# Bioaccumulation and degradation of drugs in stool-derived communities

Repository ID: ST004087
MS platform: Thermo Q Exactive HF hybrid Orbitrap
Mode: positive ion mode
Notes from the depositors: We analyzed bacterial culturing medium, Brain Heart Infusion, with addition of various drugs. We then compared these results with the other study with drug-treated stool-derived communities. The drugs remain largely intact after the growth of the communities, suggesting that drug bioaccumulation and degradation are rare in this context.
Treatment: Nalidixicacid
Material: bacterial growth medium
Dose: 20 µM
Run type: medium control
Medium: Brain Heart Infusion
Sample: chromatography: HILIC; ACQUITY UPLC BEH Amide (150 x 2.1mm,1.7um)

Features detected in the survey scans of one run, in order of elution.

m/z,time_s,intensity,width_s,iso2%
725.2864,151,4.4e5,2,-
841.9231,151,3.6e5,2,-
301.1107,152,1.2e6,2,-
170.1004,152,9.9e5,2,-
369.0990,152,7.5e5,2,-
577.2267,152,4.2e5,4,-
117.7278,152,3.4e5,2,-
146.1176,152,4.5e6,4,-
126.1366,152,3.5e6,3,-
236.0715,152,1.3e6,4,-
176.0658,152,1.2e6,4,-
399.2351,152,7.6e5,3,-
345.1010,152,7.2e5,3,-
519.1858,152,7.0e5,2,-
218.1515,152,6.4e5,4,-
206.0400,152,6.4e5,3,-
80.1314,152,6.4e5,3,-
541.1678,152,4.9e5,2,-
338.1693,152,4.5e5,5,-
274.0275,152,4.1e5,2,-
413.0883,152,3.6e5,2,-
312.0407,152,3.6e5,3,-
301.0747,152,3.0e6,2,-
433.2422,152,2.2e6,5,-
445.9635,152,1.6e6,2,-
497.2044,152,1.5e6,4,-
369.0621,152,1.4e6,2,-
180.0743,152,1.2e6,3,-
277.1135,152,9.8e5,3,-
376.1869,152,9.2e5,6,-
313.0746,152,8.2e5,2,-
581.9385,152,7.0e5,2,-
275.0615,152,6.8e5,2,-
263.0978,152,6.7e5,3,-
394.1584,152,6.1e5,3,-
331.0854,152,5.5e5,2,-
437.0495,152,5.2e5,2,-
589.1469,152,5.1e5,2,-
449.0495,152,4.8e5,2,-
528.3026,152,4.3e5,3,-
513.2322,152,4.3e5,3,-
499.9715,152,3.3e5,2,-
233.0872,153,4.7e6,3,-
148.0345,153,4.0e6,2,-
228.0219,153,2.8e6,2,-
377.9761,153,2.8e6,2,-
296.0093,153,2.1e6,2,-
499.1776,153,2.0e6,3,-
216.0219,153,1.4e6,2,-
521.1595,153,1.1e6,2,-
513.9511,153,1.1e6,2,-
284.0093,153,9.5e5,2,-
318.2022,153,7.7e5,4,-
363.9969,153,6.1e5,2,-
381.0621,153,5.9e5,2,-
424.2170,153,4.7e5,4,-
338.1186,153,4.4e5,3,-
304.1243,153,4.4e5,2,-
431.9843,153,4.3e5,2,-
416.1398,153,3.6e5,2,-
343.0490,153,3.3e5,4,-
491.2497,153,7.0e5,3,-
379.0464,153,6.7e5,2,-
461.0132,153,6.0e5,2,-
215.0403,153,5.8e5,2,-
384.1119,153,4.6e5,4,-
398.1274,153,4.3e5,2,-
252.0956,153,3.7e5,2,-
351.9970,153,3.5e5,2,-
265.0593,153,3.3e5,3,-
150.9978,153,3.3e5,2,-
69.0340,154,3.6e6,3,-
325.0384,154,2.4e6,2,-
247.0802,154,2.2e6,4,-
311.0589,154,2.0e6,2,-
167.0816,154,1.8e6,4,-
272.1604,154,1.3e6,3,-
249.0845,154,1.1e6,4,-
380.1428,154,8.8e5,3,-
209.0921,154,8.2e5,4,-
393.0257,154,8.2e5,2,-
445.1926,154,8.1e5,4,-
296.1583,154,7.6e5,4,-
330.1399,154,7.1e5,3,-
552.2152,154,6.6e5,2,-
340.1846,154,6.2e5,3,-
648.2626,154,3.9e5,3,-
373.1588,154,3.9e5,5,-
266.0749,154,3.5e5,4,-
184.0944,154,3.1e6,3,-
316.1366,154,2.6e6,4,-
227.1025,154,2.6e6,3,-
475.2224,154,2.5e6,4,-
303.0563,154,2.4e6,2,-
221.0954,154,2.3e6,4,-
530.2332,154,2.1e6,2,-
626.2793,154,1.8e6,3,-
358.1609,154,1.7e6,3,-
360.2130,154,1.5e6,3,-
255.1317,154,1.4e6,6,-
